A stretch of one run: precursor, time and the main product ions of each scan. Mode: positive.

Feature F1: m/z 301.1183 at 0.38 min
      Peak m/z norm. int. (%)
-----------------------------
       120.966              6
       136.940            100
       180.983              2
       202.968              6
       218.943             35
       241.010              4
       255.112              3

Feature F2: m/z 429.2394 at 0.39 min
      Peak m/z norm. int. (%)
-----------------------------
       112.896              2
       114.894             18
       120.972             12
       136.940             13
       150.976              2
       166.952             40
       207.088             12
       235.160             10
       248.951              7
       249.029             30
       264.919             18
       265.030              8
       265.057             13
       270.833              8
       270.943             20
       272.821              8
       287.076              5
       330.944             19
       330.959             49
       331.075             17
       354.979             12
       369.041              6
       383.328              9
       429.239            100

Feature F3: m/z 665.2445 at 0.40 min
      Peak m/z norm. int. (%)
-----------------------------
       112.896             21
       136.940             28
       138.941             12
       218.945             18
       234.916             15
       302.940             28
       308.849             17
       315.103             11
       316.916             33
       387.102             11
       402.927             11
       482.920             21
       484.915             27
       500.911             27
       506.880             12
       564.938             16
       566.919             36
       567.314            100
       578.907             13
       582.900             23
       588.194             13
       592.947             13
       605.214             15
       605.247             20
       605.268             16
       616.362             38
       647.219             36
       665.248             89

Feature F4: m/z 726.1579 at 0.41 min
      Peak m/z norm. int. (%)
-----------------------------
       136.938             73
       234.916             83
       292.873             35
       292.880             22
       300.945             62
       308.015             44
       316.924             96
       332.885             23
       332.897             35
       345.036             19
       369.947             19
       414.889             31
       447.908             27
       462.966             27
       496.904             23
       594.875             19
       607.101             25
       607.128             31
       627.806             19
       627.829             19
       627.898             42
       628.031             25
       628.081             25
       675.882             26
       676.874            100
       708.129             20
       708.154             27
       708.179             56

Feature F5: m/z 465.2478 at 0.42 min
      Peak m/z norm. int. (%)
-----------------------------
       120.966              3
       136.940             32
       202.969              7
       218.943             21
       284.971             15
       292.995              1
       299.985              1
       300.948             49
       382.948              7
       383.006              1
       465.245            100

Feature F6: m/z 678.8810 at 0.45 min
      Peak m/z norm. int. (%)
-----------------------------
       133.086             11
       136.941             55
       138.946             30
       176.873             39
       218.938             18
       234.915             26
       236.916             55
       300.943             30
       316.901             12
       316.919             37
       317.922             12
       318.921             59
       340.878             21
       400.919             18
       414.904             14
       482.928             30
       498.892             46
       498.908             26
       514.871             39
       520.868             26
       578.906             28
       580.900            100
       580.919             30
       581.319             25
       618.812             29
       618.834             77
       661.410             12
       661.433             18

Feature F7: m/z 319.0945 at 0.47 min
      Peak m/z norm. int. (%)
-----------------------------
        94.929              6
        94.938              2
       136.941             24
       138.939             41
       160.885              1
       160.900              2
       176.933              2
       218.946             10
       220.942             14
       234.919              2
       236.914              9
       237.096              1
       274.909             11
       319.096            100

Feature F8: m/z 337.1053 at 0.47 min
      Peak m/z norm. int. (%)
-----------------------------
       136.941              9
       138.938             14
       176.873             12
       178.874              5
       236.918              4
       239.166              3
       254.975              7
       255.069              3
       277.030              3
       337.106            100

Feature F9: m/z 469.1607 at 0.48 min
      Peak m/z norm. int. (%)
-----------------------------
        94.931              2
       136.942              2
       332.125              7
       332.142              4
       387.088              7
       396.122              4
       409.164             12
       452.164             21
       452.185             10
       469.161            100

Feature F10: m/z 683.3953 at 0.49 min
      Peak m/z norm. int. (%)
-----------------------------
       425.135             15
       426.136              4
       427.139             17
       623.159              1
       623.217              1
       683.397            100

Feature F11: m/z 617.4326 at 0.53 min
      Peak m/z norm. int. (%)
-----------------------------
        57.071              1
        59.048              4
        87.051              5
        89.060              2
       101.096              2
       133.091              2
       145.120              2
       147.103              8
       159.137              2
       175.135              3
       231.169             12
       299.143              3
       323.206              6
       387.175              5
       409.166             18
       411.169             11
       425.136             60
       426.131              6
       437.186              4
       453.168             13
       600.303              3
       608.899              3
       608.923             17
       617.437            100

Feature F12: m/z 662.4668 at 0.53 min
      Peak m/z norm. int. (%)
-----------------------------
        89.061              3
       103.077              1
       133.086              3
       147.106              2
       177.109              2
       189.146              1
       203.130              1
       203.168              1
       276.151              3
       387.169              4
       387.190              3
       389.190              2
       404.200              1
       409.155              1
       409.174              3
       410.166              3
       425.135             14
       426.147              3
       432.229              6
       454.177              1
       627.396              2
       645.439             19
       660.328              1
       662.466            100

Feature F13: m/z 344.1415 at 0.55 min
      Peak m/z norm. int. (%)
-----------------------------
        73.067              2
        98.983              2
       119.062              8
       119.078              1
       122.063              1
       150.094              1
       153.068              2
       154.030             13
       164.110              2
       168.063              2
       171.074              1
       174.991              2
       195.130              3
       198.055              1
       222.107              1
       226.090             30
       233.036              4
       238.099              1
       250.999              1
       266.128              4
       272.089              1
       309.207              2
       311.168             13
       326.998              2
       327.078             38
       327.173              2
       344.146            100

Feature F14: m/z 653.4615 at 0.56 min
      Peak m/z norm. int. (%)
-----------------------------
        89.059              3
       101.055              3
       115.119              2
       133.086              2
       159.136              5
       189.147              3
       195.033              3
       220.177              4
       221.186              8
       264.173              2
       267.185             65
       267.219              2
       387.180              2
       388.186              2
       409.145              4
       409.164              8
       409.182              4
       416.205              6
       425.136             28
       426.134              5
       437.173              3
       437.197             25
       453.154             11
       533.165              3
       591.129              5
       644.948              2
       651.816              5
       653.455            100

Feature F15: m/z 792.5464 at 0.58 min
      Peak m/z norm. int. (%)
-----------------------------
        89.060              3
       101.098              3
       105.069             10
       106.074              3
       121.065              5
       122.068              3
       133.086              4
       145.121              6
       159.138              6
       189.150              4
       203.165              3
       267.127              6
       268.128             10
       269.131              3
       281.091              4
       282.110              4
       387.180             68
       388.185            100
       389.187             63
       404.208             30
       405.212             54
       405.250              3
       406.214             29
       415.207              5
       453.165              5
       453.192              5
       454.168             10
       775.543             13

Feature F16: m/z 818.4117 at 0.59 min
      Peak m/z norm. int. (%)
-----------------------------
       119.086             11
       135.080              3
       281.138              5
       387.180             21
       404.207             11
       415.212            100
       432.239             42
       818.411             15

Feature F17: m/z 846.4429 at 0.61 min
      Peak m/z norm. int. (%)
-----------------------------
       119.086             13
       135.081              5
       281.139             11
       295.118              3
       397.200              3
       415.210            100
       432.237             41
       846.440             14

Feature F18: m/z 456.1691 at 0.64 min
      Peak m/z norm. int. (%)
-----------------------------
        59.049              1
        89.062              1
       101.100              3
       103.072              1
       103.083              1
       133.089              1
       145.125              2
       147.100              1
       159.136              2
       161.121              2
       173.151              1
       203.160              2
       217.182              1
       249.174              2
       344.939              5
       363.274              1
       403.318              1
       421.330              1
       439.251              1
       439.326             16
       447.805              1
       447.832              4
       456.168            100

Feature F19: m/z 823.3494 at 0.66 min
      Peak m/z norm. int. (%)
-----------------------------
       409.160             13
       415.214              2
       432.242              2
       437.192            100
       453.179              3

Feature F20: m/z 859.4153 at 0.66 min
      Peak m/z norm. int. (%)
-----------------------------
       133.091              2
       134.095              3
       194.116             31
       224.104              6
       252.098              2
       415.208              4
       437.187              5
       445.213            100
       453.168              4
       473.268             47
       633.415              2

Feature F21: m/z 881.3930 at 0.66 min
      Peak m/z norm. int. (%)
-----------------------------
       407.166              3
       437.193             38
       449.247              3
       450.243              3
       453.169              2
       467.193            100
       881.393             15

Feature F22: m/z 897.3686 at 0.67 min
      Peak m/z norm. int. (%)
-----------------------------
       453.166            100
       483.168             63
       897.376             18

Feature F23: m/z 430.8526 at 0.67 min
      Peak m/z norm. int. (%)
-----------------------------
       105.068             26
       119.083             26
       119.089             13
       120.086              4
       133.064            100
       195.040             57
       237.078              9
       279.121             20
       279.134             20
       297.134             14
       413.193             32
       414.197             28

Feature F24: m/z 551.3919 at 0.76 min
      Peak m/z norm. int. (%)
-----------------------------
        59.052              3
        59.060              1
        87.083              3
        89.061              5
       117.096              3
       133.086              7
       137.110              5
       145.125              4
       147.102              5
       159.138             15
       177.111              6
       189.148              2
       203.165              1
       221.137              2
       248.179              1
       300.719              3
       307.206              4
       367.231              4
       373.759              5
       453.164             43
       472.125              3
       479.131              3
       491.127             10
       516.386              4
       534.153             26
       534.171              4
       542.883             20
       551.400            100

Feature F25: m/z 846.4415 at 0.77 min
      Peak m/z norm. int. (%)
-----------------------------
       119.086             12
       135.081              4
       281.139              9
       397.200              2
       415.210            100
       432.237             35
       846.442             11

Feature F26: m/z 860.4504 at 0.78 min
      Peak m/z norm. int. (%)
-----------------------------
       119.086             10
       133.102              5
       281.138              5
       295.157              3
       309.140              3
       415.211             38
       429.225            100
       432.238             17
       445.245              9
       446.251             61
       473.259              6
       474.271             11
       860.457             20

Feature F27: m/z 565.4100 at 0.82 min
      Peak m/z norm. int. (%)
-----------------------------
        59.063             12
        89.060              5
       101.098              2
       116.970              2
       145.123              3
       147.101              3
       151.127              3
       159.141              3
       177.110              3
       191.126              3
       195.038             12
       196.038              2
       203.167              3
       219.159              2
       235.153              2
       268.950              3
       311.003              3
       329.006              4
       371.052             34
       371.282              4
       451.156              3
       505.324              3
       509.214             29
       531.149             10
       548.196              5
       556.899             22
       563.523              5
       565.410            100

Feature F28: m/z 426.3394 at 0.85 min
      Peak m/z norm. int. (%)
-----------------------------
        57.072             11
        59.051              9
        59.060              3
        89.060              3
       101.062             14
       115.108              3
       115.116              7
       133.085              5
       159.111              5
       159.136             10
       173.158              7
       175.131              2
       217.147              3
       217.181              2
       219.154              3
       283.178             31
       373.277              2
       391.321              9
       409.173             20
       409.280              4
       409.289             10
       409.314             78
       409.342              2
       426.341            100

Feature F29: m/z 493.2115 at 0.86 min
      Peak m/z norm. int. (%)
-----------------------------
       165.030              5
       175.016              9
       195.035              2
       275.070              2
       331.134             37
       377.081              3
       377.096              8
       387.193             18
       395.100             34
       420.233              3
       433.156             17
       437.146              2
       448.201              9
       451.167            100
       476.298              6
       484.339              5
       484.356             14
       493.211             87

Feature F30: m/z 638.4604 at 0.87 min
      Peak m/z norm. int. (%)
-----------------------------
        59.051              1
        89.059              2
       101.095              1
       103.075              2
       115.113              1
       131.106              1
       133.085              4
       145.121              2
       147.101              3
       159.140              2
       177.109              1
       191.124              1
       191.132              1
       203.163              1
       205.139              1
       205.155              1
       217.172              1
       279.177              1
       293.198              1
       331.132              1
       361.254              1
       415.210              3
       437.321              1
       438.200              2
       578.167              2
       621.281              2
       629.939             13
       638.458            100

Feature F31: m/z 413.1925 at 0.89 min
      Peak m/z norm. int. (%)
-----------------------------
        59.064              2
        81.033              3
       105.066              3
       107.086              3
       111.043              5
       119.084              8
       129.053              4
       133.065            100
       135.078              3
       148.889              6
       159.087              4
       193.084              3
       231.113              2
       232.984             57
       233.987              3
       239.149              3
       250.988              3
       250.998              2
       279.118             53
       279.150              2
       293.005             61
       311.008              7
       311.016              6
       395.194             10
       396.296              9
       413.196             80

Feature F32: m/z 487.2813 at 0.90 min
      Peak m/z norm. int. (%)
-----------------------------
        59.063             21
        59.087              1
        73.076              1
       119.085              4
       133.065              1
       176.150              1
       427.010              1
       434.361              5
       487.279            100

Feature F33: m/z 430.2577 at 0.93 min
      Peak m/z norm. int. (%)
-----------------------------
       111.046              2
       119.087              2
       129.060              3
       133.064            100
       251.130             56
       263.132              7
       279.123             18
       385.204              9
       395.314              3
       413.192             20
       430.260             37

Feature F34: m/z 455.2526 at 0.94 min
      Peak m/z norm. int. (%)
-----------------------------
        59.062             27
       119.086              2
       195.032              1
       244.260              1
       335.197              1
       384.325              2
       438.235             10
       453.734              1
       455.251            100

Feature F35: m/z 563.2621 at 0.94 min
      Peak m/z norm. int. (%)
-----------------------------
        59.062             10
       116.965              4
       195.036             40
       503.124              5
       563.267            100

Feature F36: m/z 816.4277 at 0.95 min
      Peak m/z norm. int. (%)
-----------------------------
       119.086             11
       133.066             13
       135.079              6
       235.137              3
       251.128             67
       281.133              8
       281.147              4
       339.191              6
       385.166              3
       385.198             42
       402.227             27
       415.213            100
       432.236             25
       816.416             10

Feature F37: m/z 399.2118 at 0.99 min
      Peak m/z norm. int. (%)
-----------------------------
        83.051              4
       119.086             17
       175.015              4
       199.070              2
       227.046             10
       235.147              4
       256.961              3
       283.111              5
       287.067             17
       299.157              3
       338.968              5
       343.130            100

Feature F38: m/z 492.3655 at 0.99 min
      Peak m/z norm. int. (%)
-----------------------------
        59.063             18
        89.062              7
       101.096              6
       104.108              6
       125.002              4
       133.090              4
       147.106              4
       159.133             19
       177.121              6
       184.072             39
       196.045              4
       249.165              4
       251.048             25
       294.186              6
       307.106             16
       363.172             91
       416.810              3
       419.231             43
       447.194              5
       447.213             19
       474.273             12
       474.305              4
       475.194             16
       475.242             20
       475.294            100
       483.835              6
       483.857             42
       492.360             82

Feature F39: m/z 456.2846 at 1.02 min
      Peak m/z norm. int. (%)
-----------------------------
        59.063             42
        60.064              1
        81.072              2
        88.078              8
        98.099              5
       119.086              8
       135.082              5
       156.138             44
       217.189              2
       223.161              6
       235.220              4
       261.179              8
       279.228              6
       337.225              2
       357.321              5
       375.317             13
       375.329             13
       385.319             28
       403.313             25
       403.345              8
       421.331             29
       421.372             11
       439.279             20
       439.347             24
       456.282            100

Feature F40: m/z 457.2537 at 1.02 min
      Peak m/z norm. int. (%)
-----------------------------
        59.063             19
        91.054              1
       119.085              3
       133.099              6
       135.077              1
       156.134              1
       159.118              2
       161.132             13
       230.246              2
       281.136              1
       336.958              2
       336.988              1
       337.109              2
       337.204             14
       355.213              3
       397.193              1
       397.223              2
       422.321              2
       440.268              5
       440.351              1
       457.253            100

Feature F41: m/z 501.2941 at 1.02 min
      Peak m/z norm. int. (%)
-----------------------------
        59.062             18
       117.086              2
       119.082              4
       223.170              1
       290.974              1
       303.174              1
       360.266              3
       415.211              4
       419.182             13
       456.288             10
       484.375             11
       501.296            100

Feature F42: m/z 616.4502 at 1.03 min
      Peak m/z norm. int. (%)
-----------------------------
        59.054              1
        89.058              3
       103.077              2
       117.095              1
       133.084              2
       133.097              1
       159.137              2
       177.109              1
       191.130              1
       230.245              3
       230.265              1
       235.146              1
       278.702              1
       317.181              1
       415.253              1
       433.160              1
       459.254              1
       459.279              7
       465.177              5
       467.358              1
       498.149              3
       557.162             13
       599.266              4
       599.443             12
       607.915              2
       607.941              3
       614.459              1
       616.451            100

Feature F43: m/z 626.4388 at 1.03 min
      Peak m/z norm. int. (%)
-----------------------------
       230.247            100
       566.281             19
       591.454              5
       626.447             30

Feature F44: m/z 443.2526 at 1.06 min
      Peak m/z norm. int. (%)
-----------------------------
        59.063            100
        95.054              6
       119.085             13
       120.087             14
       135.083              7
       263.134             54
       264.130             49
       264.144              7
       338.991             12
       366.197              4
       389.357             12
       397.190             13
       398.193             25
       398.210             71
       408.310              4
       426.324             44

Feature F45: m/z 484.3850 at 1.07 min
      Peak m/z norm. int. (%)
-----------------------------
        59.050              3
        89.063              5
       100.113              4
       119.087              4
       121.099              4
       133.062              4
       133.087             11
       177.110              3
       187.141              7
       243.210              4
       251.122              4
       279.241              4
       281.238              4
       291.219              9
       305.250              5
       315.271              3
       319.234              7
       327.199             25
       371.332              6
       385.348              7
       395.334              7
       403.355             44
       413.342             37
       421.373              8
       431.351             61
       449.363             41
       467.364             77
       484.381            100

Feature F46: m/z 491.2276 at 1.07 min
      Peak m/z norm. int. (%)
-----------------------------
        59.064             25
       195.044              5
       432.240             11
       473.355             15
       491.227            100

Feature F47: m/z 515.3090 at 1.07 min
      Peak m/z norm. int. (%)
-----------------------------
        59.064             14
        83.088              2
       100.113              2
       100.118              1
       101.119              2
       119.082              2
       120.091              1
       217.017              3
       235.145              1
       321.231              2
       321.248              1
       416.228              2
       497.296              1
       515.313            100

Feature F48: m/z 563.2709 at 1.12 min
      Peak m/z norm. int. (%)
-----------------------------
        59.063             11
       116.968              1
       152.991              1
       195.034             23
       329.757              2
       466.392              2
       503.306              5
       518.329              2
       557.395              4
       563.272            100

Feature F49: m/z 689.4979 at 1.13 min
      Peak m/z norm. int. (%)
-----------------------------
        59.052              6
        87.082              4
        89.061              4
       101.101              7
       115.111              7
       133.083              4
       147.102              4
       159.138             18
       173.153              7
       177.108              4
       203.162              5
       218.182              5
       249.172              5
       274.273            100
       275.217              4
       275.277             71
       321.241              8
       391.164              9
       391.185             11
       453.159              7
       495.328             12
       530.380              5
       592.394              8
       627.241              5
       672.494             20
       680.983             11
       687.278              9
       687.318              4

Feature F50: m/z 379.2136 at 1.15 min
      Peak m/z norm. int. (%)
-----------------------------
        69.075             15
       100.114             12
       101.115              5
       129.018             19
       133.063              3
       149.026             12
       154.933              3
       186.092              7
       214.956             40
       232.963              4
       251.192             17
       258.958             16
       260.155             20
       319.164             13
       326.228             47
       326.256             18
       362.228              9
       362.251            100

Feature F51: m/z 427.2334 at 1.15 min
      Peak m/z norm. int. (%)
-----------------------------
        59.064             27
       195.031              1
       324.328              4
       410.290              9
       418.809              3
       427.236            100

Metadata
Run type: pooled QC
Method: positive mode
Project: Metabolomics Workbench ST000695 - GNPS - Pilot metabolomics study of aromatase inhibitor associated arthralgias
